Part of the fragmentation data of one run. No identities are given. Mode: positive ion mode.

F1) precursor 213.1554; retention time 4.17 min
ProductMz | 55.0196 | 55.0562 | 67.0563 | 69.0721 | 71.0514 | 79.0565 | 81.0722 | 83.0517 | 88.0784 | 91.0569 | 93.0726 | 95.0522 | 95.0884 | 97.0677 | 97.1041 | 105.0733 | 107.0889 | 109.0681 | 109.1034 | 111.0834 | 117.0731 | 121.1050 | 125.0999 | 135.0843 | 137.0640 | 137.9583 | 149.1009 | 149.1358 | 153.0957 | 167.1472 | 177.0968 | 195.1076 | 195.1437 | 213.1554
Int. | 51 | 170 | 182 | 74 | 134 | 123 | 153 | 115 | 227 | 102 | 329 | 64 | 131 | 327 | 98 | 104 | 583 | 1000 | 61 | 57 | 67 | 91 | 156 | 143 | 112 | 51 | 184 | 60 | 182 | 58 | 215 | 70 | 89 | 250

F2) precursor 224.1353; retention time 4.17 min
ProductMz | 53.0405 | 56.9440 | 58.0671 | 60.0829 | 79.0566 | 91.0569 | 93.0728 | 95.0522 | 96.9404 | 103.0571 | 105.0479 | 113.9669 | 119.0531 | 121.0685 | 129.1190 | 141.9630 | 155.9794 | 156.9876 | 159.9494 | 159.9738 | 165.0596 | 200.9776 | 224.1349
Int. | 30 | 13 | 135 | 78 | 245 | 177 | 640 | 38 | 16 | 28 | 28 | 42 | 87 | 204 | 14 | 21 | 24 | 14 | 19 | 16 | 402 | 19 | 1000

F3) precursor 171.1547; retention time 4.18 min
ProductMz | 55.0562 | 64.8933 | 67.0563 | 69.0721 | 71.9314 | 72.0466 | 79.0564 | 81.0724 | 83.0513 | 83.0880 | 86.0990 | 89.0736 | 89.9426 | 93.0728 | 100.1152 | 107.0887 | 107.9538 | 109.0675 | 111.0474 | 111.0838 | 125.0999 | 128.9265 | 130.9705 | 148.9815 | 153.0959 | 171.1543
Int. | 335 | 27 | 31 | 136 | 46 | 990 | 50 | 46 | 36 | 404 | 77 | 791 | 213 | 149 | 35 | 144 | 99 | 41 | 64 | 566 | 384 | 29 | 200 | 329 | 98 | 1000

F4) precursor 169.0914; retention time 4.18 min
ProductMz | 53.0404 | 57.0356 | 67.0564 | 69.0357 | 79.0567 | 79.9143 | 81.0724 | 85.0674 | 95.0886 | 99.0836 | 109.0682 | 109.1047 | 111.0474 | 111.0843 | 123.0843 | 127.0796 | 141.1434 | 151.0796 | 155.9043 | 169.0914
Int. | 36 | 22 | 23 | 93 | 157 | 24 | 598 | 52 | 32 | 56 | 1000 | 27 | 399 | 29 | 545 | 141 | 47 | 76 | 23 | 167

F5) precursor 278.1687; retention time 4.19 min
ProductMz | 55.0562 | 57.0354 | 59.0512 | 67.0562 | 69.0721 | 79.0565 | 81.0724 | 85.0312 | 91.0566 | 95.0883 | 97.0678 | 99.0471 | 101.0626 | 109.0682 | 111.0472 | 115.0789 | 123.0841 | 125.0635 | 135.0483 | 143.0745 | 153.1621 | 155.1106 | 165.0962 | 169.0906 | 197.1229 | 243.1309
Int. | 108 | 155 | 29 | 40 | 119 | 69 | 56 | 39 | 46 | 24 | 1000 | 32 | 151 | 84 | 63 | 920 | 149 | 264 | 40 | 82 | 25 | 32 | 41 | 63 | 51 | 84

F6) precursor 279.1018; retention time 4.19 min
ProductMz | 55.0561 | 57.0354 | 57.0719 | 69.0718 | 81.0725 | 86.0989 | 92.0523 | 95.0885 | 97.0679 | 98.0710 | 115.0788 | 116.0823 | 120.0845 | 124.0906 | 125.0634 | 149.0279 | 156.0159 | 173.0567 | 201.0522 | 204.0499 | 219.0634 | 241.9793 | 279.1014
Int. | 32 | 22 | 27 | 31 | 25 | 68 | 45 | 22 | 134 | 43 | 135 | 49 | 69 | 44 | 32 | 596 | 32 | 54 | 243 | 67 | 387 | 20 | 1000

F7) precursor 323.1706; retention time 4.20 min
ProductMz | 81.0723 | 96.0836 | 124.0795 | 136.0798 | 138.0959 | 164.0756 | 182.0867
Int. | 21 | 58 | 403 | 538 | 25 | 1000 | 949

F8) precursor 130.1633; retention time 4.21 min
ProductMz | 57.0718 | 71.9313 | 74.0259 | 74.0986 | 78.0011 | 84.0469 | 84.0832 | 85.0672 | 86.0989 | 87.0066 | 88.1147 | 89.9426 | 107.9539 | 113.9670 | 125.8291 | 130.1631
Int. | 82 | 19 | 120 | 87 | 37 | 47 | 46 | 23 | 25 | 138 | 502 | 51 | 48 | 34 | 15 | 1000

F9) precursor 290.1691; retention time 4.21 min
ProductMz | 59.0510 | 81.0726 | 97.0678 | 101.0627 | 109.0683 | 111.0474 | 121.1048 | 123.0842 | 123.1203 | 127.0793 | 139.1161 | 169.0911 | 185.1223 | 192.9324 | 227.1335 | 230.9109 | 255.1300 | 273.1410 | 290.1696
Int. | 85 | 156 | 91 | 209 | 405 | 334 | 252 | 155 | 73 | 297 | 222 | 1000 | 183 | 72 | 361 | 70 | 114 | 302 | 148

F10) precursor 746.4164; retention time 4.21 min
ProductMz | 55.9355 | 60.0464 | 69.0720 | 72.0830 | 84.0471 | 86.0990 | 101.8940 | 102.0578 | 114.1016 | 141.0702 | 155.1959 | 159.0814 | 185.1700 | 187.0772 | 201.1290 | 219.1400 | 229.1248 | 235.8776 | 300.1638 | 399.2340 | 528.2805 | 594.9684 | 623.6051
Int. | 31 | 30 | 57 | 205 | 100 | 1000 | 33 | 140 | 30 | 90 | 29 | 112 | 43 | 213 | 53 | 47 | 59 | 36 | 161 | 89 | 86 | 36 | 46

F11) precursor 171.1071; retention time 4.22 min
ProductMz | 50.9433 | 55.0561 | 69.0719 | 72.0465 | 83.0880 | 84.9657 | 86.0990 | 89.0736 | 89.9426 | 93.0727 | 100.8940 | 107.0890 | 111.0475 | 111.0838 | 125.0999 | 130.9704 | 148.9814 | 153.0953
Int. | 25 | 359 | 176 | 1000 | 507 | 33 | 47 | 949 | 103 | 222 | 29 | 160 | 42 | 580 | 376 | 94 | 133 | 125

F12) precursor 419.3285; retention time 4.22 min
ProductMz | 57.0719 | 58.9673 | 70.0673 | 71.0877 | 74.8867 | 79.0566 | 85.1037 | 90.8945 | 98.9195 | 121.0318 | 127.1521 | 148.8066 | 149.0279 | 176.8937 | 313.7029
Int. | 487 | 29 | 50 | 1000 | 35 | 36 | 441 | 35 | 31 | 48 | 85 | 33 | 897 | 33 | 39

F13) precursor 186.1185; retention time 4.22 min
ProductMz | 55.0561 | 55.9363 | 59.9424 | 69.0357 | 72.9393 | 81.0722 | 83.0518 | 83.0880 | 98.0992 | 100.9702 | 105.9379 | 109.0682 | 111.0471 | 113.9675 | 115.9578 | 117.9723 | 118.9714 | 118.9807 | 119.9787 | 123.0842 | 123.1208 | 126.0952 | 128.9543 | 132.9607 | 162.9724 | 163.9447 | 169.0912 | 181.9557 | 186.1180
Int. | 100 | 87 | 45 | 83 | 25 | 77 | 25 | 175 | 34 | 48 | 37 | 205 | 30 | 21 | 37 | 28 | 55 | 30 | 28 | 64 | 27 | 1000 | 25 | 23 | 30 | 41 | 28 | 49 | 324

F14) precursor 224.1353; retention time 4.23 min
ProductMz | 53.0404 | 58.0671 | 60.0827 | 77.0411 | 79.0566 | 91.0570 | 93.0727 | 95.0519 | 103.0572 | 105.0480 | 107.9937 | 113.9671 | 114.9515 | 119.0532 | 121.0685 | 141.9624 | 155.9795 | 159.9743 | 165.0596 | 186.9613 | 200.9785 | 224.1348
Int. | 19 | 147 | 76 | 19 | 203 | 150 | 651 | 52 | 25 | 26 | 13 | 55 | 15 | 67 | 186 | 29 | 42 | 42 | 384 | 13 | 31 | 1000

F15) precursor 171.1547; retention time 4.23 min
ProductMz | 55.0562 | 57.0355 | 67.0562 | 69.0722 | 71.9316 | 72.0466 | 79.0567 | 81.0722 | 83.0880 | 89.0736 | 89.9425 | 93.0727 | 95.0881 | 97.0677 | 100.1154 | 107.0887 | 107.9536 | 111.0838 | 125.0999 | 125.9644 | 130.9706 | 148.9815 | 153.0956 | 171.1544
Int. | 321 | 24 | 38 | 138 | 41 | 768 | 46 | 30 | 381 | 800 | 185 | 123 | 30 | 30 | 28 | 170 | 78 | 498 | 346 | 70 | 183 | 244 | 89 | 1000

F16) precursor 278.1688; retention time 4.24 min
ProductMz | 55.0561 | 57.0355 | 59.0511 | 69.0720 | 74.9503 | 79.0565 | 97.0677 | 101.0631 | 109.0681 | 115.0789 | 123.0845 | 125.0638 | 125.1003 | 143.0748 | 165.0955 | 169.0911 | 189.1180 | 215.1337 | 243.1301
Int. | 107 | 161 | 54 | 155 | 35 | 63 | 1000 | 200 | 85 | 929 | 133 | 316 | 36 | 153 | 51 | 70 | 116 | 59 | 76

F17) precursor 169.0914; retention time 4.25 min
ProductMz | 53.0405 | 67.0563 | 69.0357 | 79.0566 | 81.0723 | 85.0672 | 95.0526 | 95.0884 | 109.0681 | 109.1045 | 111.0473 | 123.0842 | 127.0792 | 141.0955 | 151.0794 | 169.0911
Int. | 24 | 22 | 31 | 125 | 480 | 38 | 22 | 42 | 1000 | 29 | 257 | 376 | 84 | 25 | 29 | 87

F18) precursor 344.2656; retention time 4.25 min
ProductMz | 69.0719 | 72.0829 | 86.0990 | 105.0674 | 185.1704 | 213.1658
Int. | 41 | 427 | 1000 | 38 | 429 | 341

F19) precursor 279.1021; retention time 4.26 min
ProductMz | 50.0450 | 57.0718 | 81.0722 | 92.0525 | 95.0521 | 97.0679 | 98.0714 | 108.0475 | 115.0792 | 117.9724 | 121.0322 | 123.1205 | 124.0900 | 125.0632 | 149.0279 | 156.0157 | 161.1683 | 173.0566 | 201.0524 | 204.0500 | 206.1231 | 219.0635 | 219.1367 | 279.1016
Int. | 15 | 44 | 30 | 31 | 21 | 98 | 41 | 26 | 93 | 17 | 35 | 30 | 28 | 32 | 711 | 28 | 19 | 54 | 247 | 36 | 37 | 309 | 22 | 1000

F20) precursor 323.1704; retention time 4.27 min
ProductMz | 96.0837 | 124.0795 | 136.0799 | 164.0755 | 182.0867
Int. | 64 | 342 | 556 | 1000 | 874

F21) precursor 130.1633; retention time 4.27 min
ProductMz | 57.0718 | 71.9316 | 74.0260 | 74.0986 | 84.0470 | 84.0834 | 85.0672 | 87.0066 | 88.0785 | 88.1147 | 89.9427 | 107.9540 | 113.9668 | 130.1631
Int. | 48 | 41 | 116 | 84 | 22 | 56 | 18 | 150 | 15 | 453 | 46 | 22 | 30 | 1000

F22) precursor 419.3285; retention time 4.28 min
ProductMz | 53.0084 | 53.9362 | 57.0719 | 71.0877 | 85.1037 | 89.9759 | 118.8491 | 149.0279 | 167.0391 | 233.0144 | 322.8788 | 326.2025 | 365.2896 | 367.6516
Int. | 30 | 31 | 465 | 1000 | 516 | 32 | 32 | 739 | 39 | 38 | 34 | 40 | 38 | 42

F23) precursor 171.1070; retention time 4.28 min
ProductMz | 55.0562 | 67.0560 | 69.0722 | 72.0466 | 79.0566 | 81.0722 | 83.0880 | 89.0736 | 89.9426 | 93.0725 | 97.0678 | 107.0887 | 107.9535 | 111.0473 | 111.0839 | 125.1001 | 130.9705 | 148.9813 | 153.0958
Int. | 464 | 37 | 174 | 1000 | 39 | 40 | 504 | 981 | 66 | 197 | 55 | 142 | 63 | 35 | 699 | 466 | 91 | 172 | 157

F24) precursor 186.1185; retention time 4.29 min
ProductMz | 55.0562 | 55.9363 | 59.9425 | 69.0357 | 70.9751 | 75.9380 | 78.0220 | 79.0564 | 81.0725 | 83.0513 | 83.0880 | 98.1001 | 100.9700 | 105.9380 | 109.0682 | 111.0468 | 115.9578 | 117.9729 | 118.9715 | 118.9811 | 119.9787 | 123.0843 | 126.0952 | 132.9602 | 133.9679 | 161.7991 | 162.9728 | 163.9456 | 169.0907 | 181.9566 | 186.1181
Int. | 98 | 122 | 103 | 91 | 35 | 50 | 40 | 41 | 192 | 54 | 193 | 55 | 186 | 70 | 655 | 46 | 135 | 45 | 59 | 55 | 134 | 100 | 1000 | 61 | 67 | 43 | 42 | 122 | 113 | 82 | 326

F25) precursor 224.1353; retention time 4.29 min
ProductMz | 58.0671 | 60.0828 | 77.0407 | 79.0566 | 91.0571 | 93.0727 | 95.0520 | 103.0574 | 105.0479 | 113.9672 | 119.0524 | 121.0686 | 141.9628 | 155.9792 | 159.9742 | 165.0597 | 200.9785 | 204.9832 | 224.1348
Int. | 126 | 73 | 18 | 231 | 168 | 643 | 40 | 19 | 30 | 46 | 70 | 193 | 16 | 32 | 33 | 368 | 42 | 13 | 1000

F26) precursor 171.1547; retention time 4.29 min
ProductMz | 55.0562 | 69.0722 | 72.0466 | 72.9392 | 81.0725 | 83.0880 | 89.0736 | 89.9056 | 89.9427 | 91.0569 | 93.0726 | 96.0398 | 107.0891 | 107.9538 | 111.0472 | 111.0839 | 112.9589 | 125.0999 | 130.9702 | 134.8949 | 146.1899 | 148.9815 | 153.0959 | 171.1544
Int. | 454 | 174 | 968 | 26 | 47 | 506 | 827 | 27 | 182 | 49 | 238 | 34 | 153 | 93 | 57 | 591 | 32 | 496 | 178 | 32 | 31 | 405 | 162 | 1000

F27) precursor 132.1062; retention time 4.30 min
ProductMz | 69.0720 | 86.0990 | 88.0069 | 89.0047 | 97.0127
Int. | 62 | 1000 | 125 | 107 | 57

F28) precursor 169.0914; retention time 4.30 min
ProductMz | 67.0563 | 69.0357 | 79.0565 | 81.0723 | 95.0884 | 99.0835 | 109.0682 | 109.1051 | 111.0475 | 123.0843 | 127.0793 | 151.0805 | 169.0909
Int. | 23 | 28 | 109 | 596 | 30 | 21 | 1000 | 26 | 192 | 394 | 57 | 22 | 77

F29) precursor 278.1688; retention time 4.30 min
ProductMz | 55.0561 | 57.0355 | 59.0511 | 67.0564 | 69.0720 | 79.0565 | 81.0724 | 91.0993 | 94.0593 | 97.0677 | 97.1040 | 99.0470 | 101.0628 | 109.0682 | 111.0470 | 115.0789 | 123.0842 | 125.0636 | 141.0013 | 143.0745 | 169.0904 | 181.1272 | 189.0790 | 189.1180 | 215.1346
Int. | 117 | 77 | 58 | 42 | 167 | 77 | 51 | 31 | 36 | 1000 | 35 | 37 | 137 | 93 | 46 | 720 | 108 | 294 | 36 | 129 | 88 | 47 | 37 | 106 | 142

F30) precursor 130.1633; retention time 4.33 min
ProductMz | 57.0718 | 67.0565 | 70.0672 | 71.9315 | 74.0258 | 74.0987 | 75.0798 | 78.0012 | 84.0466 | 84.0834 | 85.0674 | 86.0990 | 87.0068 | 88.1148 | 89.9425 | 103.0641 | 113.9670 | 125.9642 | 130.1631
Int. | 51 | 23 | 18 | 24 | 122 | 104 | 15 | 55 | 24 | 49 | 15 | 17 | 155 | 453 | 42 | 15 | 36 | 30 | 1000

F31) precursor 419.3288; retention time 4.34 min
ProductMz | 53.0265 | 57.0719 | 71.0877 | 81.0727 | 85.1038 | 127.1520 | 136.8764 | 149.0279 | 203.9688 | 243.9533
Int. | 28 | 519 | 1000 | 34 | 541 | 120 | 34 | 823 | 37 | 40

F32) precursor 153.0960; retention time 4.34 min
ProductMz | 50.0362 | 62.9506 | 79.0566 | 89.0045 | 91.0571 | 93.0727 | 95.0522 | 107.0891 | 111.0479 | 111.0839 | 135.0838 | 153.0955
Int. | 44 | 52 | 83 | 151 | 118 | 773 | 119 | 122 | 76 | 1000 | 58 | 179

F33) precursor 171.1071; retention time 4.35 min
ProductMz | 55.0562 | 67.0562 | 69.0720 | 72.0466 | 83.0513 | 83.0880 | 89.0736 | 89.9423 | 93.0728 | 100.1144 | 107.0887 | 107.9535 | 111.0839 | 125.1001 | 130.9708 | 148.9814 | 153.0955 | 155.9148
Int. | 461 | 38 | 315 | 896 | 42 | 562 | 1000 | 43 | 270 | 30 | 178 | 49 | 908 | 513 | 81 | 111 | 155 | 33

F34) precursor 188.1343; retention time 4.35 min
ProductMz | 55.0561 | 64.0135 | 69.0720 | 83.0880 | 88.0245 | 93.0727 | 103.9823 | 107.0889 | 111.0839 | 125.1001 | 153.0956 | 171.1070
Int. | 144 | 41 | 136 | 235 | 47 | 184 | 48 | 145 | 1000 | 759 | 514 | 149

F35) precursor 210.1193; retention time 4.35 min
ProductMz | 67.0564 | 80.8702 | 81.0722 | 95.0886 | 96.0836 | 109.0685 | 110.0631 | 122.0044 | 122.1000 | 123.0842 | 124.0796 | 138.0957 | 164.1122 | 165.0962 | 167.0987 | 188.9572 | 192.1073 | 210.1191
Int. | 67 | 41 | 46 | 156 | 125 | 56 | 65 | 41 | 90 | 86 | 1000 | 84 | 384 | 103 | 53 | 51 | 272 | 414

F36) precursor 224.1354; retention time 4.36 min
ProductMz | 53.0405 | 58.0671 | 60.0828 | 71.0514 | 71.9851 | 77.0409 | 79.0567 | 91.0570 | 93.0728 | 95.0520 | 103.0571 | 105.0480 | 113.9672 | 119.0528 | 121.0686 | 126.0260 | 127.1502 | 141.9631 | 151.8233 | 155.9793 | 159.9757 | 165.0598 | 177.9613 | 200.9789 | 224.1350
Int. | 27 | 142 | 75 | 46 | 15 | 20 | 216 | 144 | 612 | 42 | 18 | 20 | 39 | 83 | 201 | 48 | 13 | 20 | 13 | 34 | 19 | 367 | 23 | 35 | 1000

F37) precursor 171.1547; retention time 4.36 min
ProductMz | 55.0562 | 69.0721 | 71.9315 | 72.0466 | 83.0880 | 89.0737 | 89.9428 | 91.0570 | 93.0728 | 107.0889 | 107.9537 | 111.0839 | 119.1082 | 125.0999 | 130.9706 | 148.9816 | 153.0959 | 171.1545
Int. | 401 | 239 | 46 | 809 | 489 | 847 | 213 | 34 | 204 | 168 | 44 | 766 | 32 | 473 | 151 | 319 | 116 | 1000

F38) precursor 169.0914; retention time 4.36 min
ProductMz | 67.0562 | 79.0566 | 81.0724 | 90.9324 | 95.0887 | 99.0832 | 109.0682 | 109.1047 | 111.0473 | 123.0843 | 127.0792 | 141.1427 | 151.0799 | 169.0909
Int. | 22 | 156 | 539 | 21 | 21 | 25 | 1000 | 25 | 185 | 383 | 70 | 22 | 50 | 63

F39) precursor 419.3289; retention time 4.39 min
ProductMz | 53.0045 | 57.0719 | 71.0878 | 85.1038 | 127.1516 | 149.0279 | 188.1126 | 204.0137 | 210.0527 | 263.7187 | 331.1164 | 404.3150
Int. | 33 | 515 | 1000 | 647 | 59 | 904 | 41 | 42 | 48 | 40 | 41 | 51

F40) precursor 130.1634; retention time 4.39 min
ProductMz | 57.0719 | 67.0566 | 71.9316 | 72.9396 | 74.0258 | 74.0987 | 78.0011 | 84.0468 | 84.0833 | 86.0989 | 87.0068 | 88.1148 | 89.9424 | 102.9105 | 107.8605 | 107.9535 | 113.9674 | 130.1631
Int. | 87 | 16 | 36 | 20 | 141 | 115 | 33 | 44 | 51 | 21 | 172 | 520 | 41 | 15 | 17 | 28 | 29 | 1000

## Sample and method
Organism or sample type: Mus musculus
Mass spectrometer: Q Exactive
Data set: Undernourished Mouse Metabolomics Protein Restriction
